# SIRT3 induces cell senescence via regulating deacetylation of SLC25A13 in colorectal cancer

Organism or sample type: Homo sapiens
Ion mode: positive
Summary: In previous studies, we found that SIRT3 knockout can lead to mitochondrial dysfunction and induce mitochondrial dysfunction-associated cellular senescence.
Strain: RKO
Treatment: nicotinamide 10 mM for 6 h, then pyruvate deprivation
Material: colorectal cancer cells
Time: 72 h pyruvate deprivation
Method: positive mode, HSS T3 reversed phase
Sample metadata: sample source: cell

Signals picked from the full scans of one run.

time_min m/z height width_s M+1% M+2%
12.29 163.1474 6.4e5 4 - -
12.29 175.1474 6.1e5 4 - -
12.29 345.2191 5.4e5 3 - -
12.29 124.0818 4.6e5 16 - -
12.29 256.2624 4.3e5 7 - -
12.29 126.0546 3.4e5 10 - -
12.30 161.1066 3.4e6 66 - -
12.30 385.2677 2.1e6 3 - -
12.30 209.1526 1.8e6 5 - -
12.30 164.1427 1.6e6 66 - -
12.30 133.0755 1.1e6 37 - -
12.30 181.1578 8.2e5 4 - -
12.30 128.1066 8.1e5 61 - -
12.30 191.1422 6.8e5 4 - -
12.30 211.1683 6.2e5 5 - -
12.30 584.4703 4.0e5 6 - -
12.30 708.4211 3.7e5 5 - -
12.30 79.0215 3.5e5 14 - -
12.30 124.0829 3.4e5 13 - -
12.31 300.2881 3.6e6 7 23 -
12.31 88.0759 2.6e6 22 - -
12.31 317.2822 1.5e6 8 - -
12.31 546.3525 1.1e6 10 - -
12.31 172.1688 7.5e5 5 - -
12.31 401.3394 6.4e5 8 - -
12.31 345.1830 5.5e5 3 - -
12.31 534.3528 5.4e5 10 - -
12.31 124.0911 3.5e5 27 - -
12.31 368.3141 3.1e5 7 - -
12.33 255.2306 4.0e6 4 - -
12.33 235.1681 2.1e6 3 - -
12.33 96.8408 1.2e6 5 - -
12.33 237.2201 1.1e6 3 - -
12.33 198.1268 7.9e5 4 - -
12.33 281.2460 6.7e5 7 - -
12.33 226.2155 4.7e5 3 - -
12.34 214.2155 5.1e6 4 20 -
12.34 612.3475 2.7e6 5 32 -
12.34 302.2133 1.2e6 7 - -
12.34 245.1736 5.7e5 5 - -
